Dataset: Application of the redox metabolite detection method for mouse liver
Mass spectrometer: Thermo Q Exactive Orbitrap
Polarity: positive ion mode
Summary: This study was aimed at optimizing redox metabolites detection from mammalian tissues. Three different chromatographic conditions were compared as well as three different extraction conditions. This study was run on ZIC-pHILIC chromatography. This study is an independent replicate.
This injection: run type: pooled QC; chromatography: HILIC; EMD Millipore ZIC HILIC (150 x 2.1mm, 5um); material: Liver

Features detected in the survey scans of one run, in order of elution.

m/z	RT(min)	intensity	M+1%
74.098	3.02	1.2e5	-
471.105	3.02	6.5e4	-
90.091	3.02	5.0e4	-
192.069	3.02	4.6e4	-
116.071	3.02	4.2e4	-
339.264	3.04	9.3e4	-
794.722	3.04	7.5e4	-
151.012	3.04	6.1e4	-
144.927	3.04	5.2e4	-
364.136	3.04	4.5e4	-
415.042	3.07	2.1e5	-
358.980	3.07	1.5e5	-
149.013	3.07	1.4e5	-
620.436	3.07	1.2e5	-
235.913	3.07	1.2e5	-
304.212	3.07	1.2e5	-
247.107	3.07	1.1e5	-
416.373	3.07	1.0e5	-
234.077	3.07	9.6e4	-
546.464	3.07	7.6e4	-
476.322	3.07	6.7e4	-
614.482	3.07	5.9e4	-
834.753	3.07	5.4e4	-
601.523	3.07	5.4e4	-
190.050	3.07	5.2e4	-
837.771	3.07	4.8e4	-
821.740	3.07	4.8e4	-
464.373	3.09	2.5e5	-
128.953	3.09	1.5e5	-
233.915	3.09	1.1e5	-
103.956	3.09	8.0e4	-
292.165	3.09	6.1e4	-
150.027	3.09	6.0e4	-
121.966	3.09	5.8e4	-
360.977	3.09	5.7e4	-
250.051	3.09	5.3e4	-
144.102	3.09	4.4e4	-
740.675	3.09	4.3e4	-
792.706	3.09	4.2e4	-
72.081	3.09	4.2e4	-
253.191	3.12	1.1e5	-
235.169	3.12	8.0e4	-
408.368	3.12	6.9e4	-
488.301	3.12	6.1e4	-
358.201	3.12	4.9e4	-
153.091	3.12	4.8e4	-
880.824	3.12	3.3e4	-
102.055	3.14	9.2e4	-
200.165	3.14	6.8e4	-
435.300	3.14	6.6e4	-
493.408	3.14	5.6e4	-
308.952	3.14	4.9e4	-
284.331	3.14	4.6e4	-
355.116	3.14	4.5e4	-
258.170	3.14	4.5e4	-
421.321	3.14	4.0e4	-
208.154	3.14	4.0e4	-
155.081	3.17	2.5e5	-
268.960	3.17	1.8e5	-
449.366	3.17	1.6e5	-
438.379	3.17	1.1e5	-
417.040	3.17	1.1e5	-
518.432	3.17	7.5e4	-
305.160	3.17	7.2e4	-
477.950	3.17	7.0e4	-
294.170	3.17	6.5e4	-
170.118	3.17	5.8e4	-
452.394	3.17	5.3e4	-
214.253	3.17	5.3e4	-
141.091	3.17	4.8e4	-
232.169	3.17	4.7e4	-
346.310	3.17	3.9e4	-
904.831	3.19	1.9e5	-
448.290	3.19	1.7e5	-
80.049	3.19	1.7e5	-
361.366	3.19	1.5e5	-
419.111	3.19	1.5e5	-
312.167	3.19	1.1e5	-
874.784	3.19	9.7e4	-
656.581	3.19	9.0e4	-
879.818	3.19	8.9e4	-
415.211	3.19	8.6e4	-
294.227	3.19	7.4e4	-
433.126	3.19	7.4e4	-
78.034	3.19	7.3e4	-
312.362	3.19	7.3e4	-
327.078	3.19	6.8e4	-
472.340	3.19	6.5e4	-
215.139	3.19	6.0e4	-
364.342	3.19	5.8e4	-
341.397	3.19	5.4e4	-
621.440	3.19	5.2e4	-
366.212	3.19	4.6e4	-
251.047	3.19	4.5e4	-
448.349	3.19	4.2e4	-
752.516	3.19	3.7e4	-
119.060	3.22	7.8e4	-
128.070	3.22	5.5e4	-
141.139	3.22	5.4e4	-
929.835	3.22	5.0e4	-
580.322	3.22	4.6e4	-
79.041	3.24	1.6e5	-
203.139	3.24	1.0e5	-
244.154	3.24	9.7e4	-
304.248	3.24	6.1e4	-
354.124	3.24	5.7e4	-
241.154	3.24	5.4e4	-
815.695	3.24	5.2e4	-
477.398	3.24	5.0e4	-
116.071	3.24	4.7e4	-
123.049	3.27	2.7e5	-
136.039	3.27	1.4e5	-
146.081	3.27	1.0e5	-
177.066	3.27	7.4e4	-
262.165	3.27	5.2e4	-
252.123	3.27	4.7e4	-
123.091	3.29	2.0e5	-
447.347	3.29	1.7e5	-
170.092	3.29	1.4e5	-
852.796	3.29	7.3e4	-
520.436	3.29	5.2e4	-
837.772	3.29	4.7e4	-
72.081	3.29	3.8e4	-
438.092	3.32	2.2e5	22
930.848	3.32	1.7e5	63
492.405	3.32	1.5e5	-
878.814	3.32	1.3e5	-
482.405	3.32	9.7e4	-
192.087	3.32	9.1e4	-
268.175	3.32	8.3e4	-
796.737	3.32	7.7e4	54
302.196	3.32	7.1e4	-
120.066	3.32	6.3e4	-
838.782	3.32	6.0e4	-
928.831	3.32	5.9e4	-
864.798	3.32	5.5e4	-
489.360	3.32	5.1e4	-
289.273	3.32	4.4e4	-
285.200	3.32	3.9e4	-
825.771	3.32	3.7e4	-
358.201	3.32	3.5e4	-
472.915	3.34	2.1e5	-
250.088	3.34	1.5e5	-
144.065	3.34	1.3e5	-
161.092	3.34	1.1e5	-
823.757	3.34	8.0e4	-
250.080	3.34	6.9e4	-
657.584	3.34	5.0e4	-
488.889	3.34	4.6e4	-
143.082	3.34	3.9e4	-
334.338	3.34	3.4e4	-
308.279	3.34	3.0e4	-
233.092	3.37	5.5e4	-
90.091	3.37	4.1e4	-
474.910	3.37	3.9e4	-
185.165	3.37	3.6e4	-
173.201	3.37	3.2e4	-
251.090	3.39	1.7e5	-
290.159	3.39	7.3e4	-
188.092	3.39	7.0e4	-
250.083	3.39	5.4e4	-
862.784	3.39	4.7e4	-
449.294	3.39	4.3e4	-
785.650	3.39	3.9e4	-
171.186	3.42	5.5e4	-
410.940	3.42	5.4e4	-
116.107	3.42	4.5e4	-
226.144	3.44	1.5e5	-
178.123	3.44	1.2e5	-
451.265	3.44	8.0e4	-
141.066	3.44	4.7e4	-
369.351	3.44	4.3e4	-
154.086	3.44	3.7e4	-
427.117	3.47	1.5e5	20
269.095	3.47	9.4e4	-
290.196	3.47	7.7e4	-
878.877	3.47	5.7e4	-
614.483	3.47	4.5e4	-
220.182	3.47	3.7e4	-
378.358	3.47	3.6e4	-
177.091	3.47	3.4e4	-
868.886	3.49	8.4e4	-
169.134	3.49	2.9e4	-
440.943	3.52	1.5e5	-
233.150	3.52	9.6e4	-
382.207	3.52	4.9e4	-
630.048	3.52	4.8e4	-
175.133	3.52	4.1e4	-
326.207	3.52	4.0e4	-
139.050	3.54	2.5e5	-
846.904	3.54	1.3e5	37
147.076	3.54	4.7e4	-
206.067	3.54	3.1e4	-
305.171	3.54	3.0e4	-
740.675	3.54	2.7e4	-
836.914	3.57	2.4e5	39
239.175	3.57	2.0e5	-
300.091	3.57	9.3e4	-
852.888	3.57	7.0e4	-
544.340	3.57	4.7e4	-
74.060	3.57	3.1e4	-
188.067	3.59	2.1e5	-
156.040	3.59	1.7e5	-
229.154	3.59	1.3e5	-
125.096	3.59	1.1e5	-
253.118	3.59	7.1e4	-
199.046	3.59	6.2e4	-
143.107	3.59	5.2e4	-
814.628	3.59	4.4e4	-
272.060	3.59	4.3e4	-
101.071	3.59	3.7e4	-
792.706	3.59	3.6e4	-
306.111	3.61	5.9e4	-
364.196	3.61	3.5e4	-
188.055	3.64	5.4e4	-
167.081	3.66	1.8e5	-
436.931	3.66	1.4e5	-
149.071	3.66	6.4e4	-
149.117	3.66	6.3e4	-
231.134	3.66	6.0e4	-
577.414	3.66	4.1e4	-
240.179	3.66	3.8e4	-
253.180	3.66	3.4e4	-
319.138	3.69	1.1e5	-
139.112	3.69	4.1e4	-
362.211	3.69	4.0e4	-
425.287	3.69	3.8e4	-
535.265	3.69	3.4e4	-
141.139	3.69	3.2e4	-
758.221	3.69	3.1e4	-
872.768	3.69	2.9e4	-
79.021	3.69	2.7e4	-
169.061	3.71	3.9e4	-
475.953	3.74	6.0e4	-
818.931	3.74	4.9e4	-
195.088	3.74	3.9e4	-
200.165	3.74	3.1e4	-
142.086	3.76	1.2e5	-
811.975	3.76	1.0e5	-
250.188	3.76	4.6e4	-
665.466	3.76	4.2e4	-
869.943	3.76	3.7e4	-
122.060	3.76	3.3e4	-
473.320	3.79	6.3e4	-
269.161	3.79	4.4e4	-
168.138	3.79	3.2e4	-
232.138	3.81	4.9e4	-
413.969	3.81	4.6e4	-
155.082	3.81	3.9e4	-
103.500	3.81	2.4e4	-
413.977	3.83	1.2e5	-
127.087	3.83	4.4e4	-
123.117	3.83	4.2e4	-
463.147	3.83	3.6e4	-
173.081	3.86	4.1e4	-
483.409	3.86	3.3e4	-
240.102	3.88	1.2e5	-
471.105	3.88	5.0e4	-
492.986	3.88	3.8e4	-
334.338	3.88	3.5e4	-
233.174	3.88	3.4e4	-
396.980	3.88	3.1e4	-
118.123	3.91	2.7e5	-
378.968	3.91	1.5e5	-
297.144	3.91	9.3e4	-
85.028	3.91	5.6e4	-
124.039	3.91	4.4e4	-
418.938	3.91	4.3e4	-
812.977	3.91	3.6e4	-
90.091	3.91	3.0e4	-
766.690	3.91	2.9e4	-
232.167	3.93	8.6e4	-
444.032	3.93	5.2e4	-
425.364	3.93	2.7e4	-
685.202	3.93	2.6e4	-
338.342	3.93	2.5e4	-
257.077	3.96	1.2e5	-
327.252	3.96	7.3e4	-
404.236	3.96	4.2e4	-
169.134	3.96	2.8e4	-
337.144	3.96	2.6e4	-
405.300	3.96	2.5e4	-
491.983	3.98	1.8e5	-
177.055	3.98	3.3e4	-
208.191	3.98	2.4e4	-
730.166	4.01	9.0e4	-
516.980	4.01	3.5e4	-
369.351	4.01	3.3e4	-
175.133	4.03	3.2e4	-
186.185	4.03	3.1e4	-
612.181	4.03	2.5e4	-
379.238	4.05	2.2e5	-
189.123	4.05	2.1e5	-
212.102	4.05	1.9e5	-
219.134	4.05	1.9e5	-
90.548	4.05	5.9e4	-
214.091	4.05	5.8e4	-
830.903	4.05	5.1e4	-
90.546	4.05	4.6e4	-
169.122	4.05	4.1e4	-
336.023	4.05	3.9e4	-
128.071	4.05	3.2e4	-
752.514	4.05	3.2e4	-
115.075	4.05	3.0e4	-
496.939	4.08	5.8e4	-
229.235	4.08	3.4e4	-
178.036	4.08	3.3e4	-
489.398	4.10	1.5e5	-
74.060	4.10	2.9e4	-
448.350	4.13	3.9e4	-
378.358	4.13	3.9e4	-
118.068	4.13	3.0e4	-
191.128	4.13	2.9e4	-
535.265	4.13	2.7e4	-
185.117	4.13	2.5e4	-
260.160	4.15	1.4e5	-
134.027	4.15	6.9e4	-
355.284	4.15	4.6e4	-
290.196	4.15	4.3e4	-
665.466	4.15	3.4e4	-
173.100	4.15	3.3e4	-
473.103	4.15	2.5e4	-
137.046	4.18	2.6e5	-
347.102	4.18	2.5e5	13
210.043	4.18	7.1e4	-
849.772	4.18	6.0e4	-
630.048	4.18	5.8e4	-
275.015	4.18	5.1e4	-
422.338	4.18	4.3e4	-
199.108	4.18	4.1e4	-
410.186	4.18	3.6e4	-
75.093	4.18	3.1e4	-
245.113	4.20	8.1e4	-
269.101	4.20	7.5e4	-
846.752	4.20	4.0e4	-
252.123	4.20	3.8e4	-
357.283	4.20	3.5e4	-
284.331	4.20	3.4e4	-
186.149	4.20	3.3e4	-
155.118	4.20	3.0e4	-
88.022	4.20	2.9e4	-
99.055	4.20	2.7e4	-
716.522	4.20	2.7e4	-
852.888	4.23	1.0e5	41
474.010	4.23	3.8e4	-
118.086	4.23	3.7e4	-
112.076	4.23	3.7e4	-
173.154	4.23	3.6e4	-
780.706	4.23	3.5e4	-
207.159	4.25	9.1e4	-
296.135	4.25	7.0e4	-
768.705	4.25	4.2e4	-
90.091	4.25	3.6e4	-
804.551	4.25	3.2e4	-
179.064	4.25	3.1e4	-
191.111	4.25	2.7e4	-
284.197	4.28	2.4e5	-
202.107	4.28	7.9e4	-
864.800	4.28	6.3e4	53
262.176	4.28	5.0e4	-
141.091	4.28	4.9e4	-
215.103	4.28	4.8e4	-
157.097	4.28	4.5e4	-
880.827	4.28	4.5e4	-
837.771	4.28	4.4e4	-
710.628	4.28	3.4e4	-
398.977	4.28	3.3e4	-
218.122	4.28	3.2e4	-
416.214	4.28	3.1e4	-
369.351	4.28	3.1e4	-
229.086	4.28	3.1e4	-
188.130	4.28	2.9e4	-
157.170	4.30	2.1e5	-
184.097	4.30	4.0e4	-
160.133	4.30	3.9e4	-
782.721	4.30	3.7e4	-
138.091	4.30	2.8e4	-
194.175	4.33	8.7e4	-
456.917	4.33	5.5e4	-
477.398	4.33	3.5e4	-
312.192	4.33	2.6e4	-
425.364	4.33	2.6e4	-
242.100	4.35	8.1e4	-
906.844	4.35	7.9e4	-
441.946	4.35	5.8e4	-
258.109	4.35	3.7e4	-
178.036	4.35	3.3e4	-
168.138	4.35	3.3e4	-
448.350	4.35	2.8e4	-
81.045	4.35	2.8e4	-
904.831	4.38	2.1e5	49
858.896	4.38	4.6e4	-
274.165	4.38	4.4e4	-
401.114	4.38	3.4e4	-
208.191	4.38	3.1e4	-
174.112	4.38	3.1e4	-
177.091	4.38	3.1e4	-
115.075	4.38	2.8e4	-
213.052	4.38	2.7e4	-
902.816	4.40	2.5e5	-
